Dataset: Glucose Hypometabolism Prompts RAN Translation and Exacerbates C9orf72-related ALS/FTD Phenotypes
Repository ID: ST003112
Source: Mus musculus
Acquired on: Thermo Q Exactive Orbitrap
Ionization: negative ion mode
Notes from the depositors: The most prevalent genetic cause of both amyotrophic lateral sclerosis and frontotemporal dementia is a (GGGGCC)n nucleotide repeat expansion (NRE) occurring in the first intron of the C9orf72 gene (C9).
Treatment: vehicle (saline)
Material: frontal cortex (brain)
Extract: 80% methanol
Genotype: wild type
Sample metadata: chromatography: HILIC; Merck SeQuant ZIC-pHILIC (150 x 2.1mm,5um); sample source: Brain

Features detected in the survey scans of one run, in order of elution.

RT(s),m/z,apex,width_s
706,284.267,3.9e4,13
707,243.027,3.3e5,13
707,139.003,8.9e4,40
707,147.020,5.5e4,21
708,71.014,2.8e5,5
708,221.060,2.1e5,12
708,426.041,1.3e5,8
708,315.059,5.8e4,7
709,228.027,1.4e5,12
709,253.050,1.2e5,7
711,115.023,3.4e5,12
711,196.023,2.8e5,14
711,157.123,2.3e5,195
711,418.075,2.1e5,7
712,75.862,1.4e5,10
712,156.005,1.1e5,13
713,387.044,2.2e5,12
713,157.014,1.6e5,13
713,75.860,6.4e4,10
714,71.013,3.1e5,11
714,129.056,2.1e5,347
714,427.065,1.5e5,13
714,173.738,1.4e5,12
714,568.100,1.4e5,16
714,72.009,4.1e4,12
715,96.993,1.4e5,8
715,110.036,6.6e4,12
715,119.032,6.4e4,13
717,154.015,2.1e5,10
717,110.025,1.7e5,359
717,233.154,1.2e5,4
717,157.050,9.8e4,66
717,373.047,4.9e4,11
718,498.076,2.6e5,14
718,70.030,1.7e5,18
718,273.966,9.3e4,14
718,130.042,3.7e4,10
719,113.044,1.2e5,16
719,125.035,1.0e5,7
719,385.128,9.2e4,16
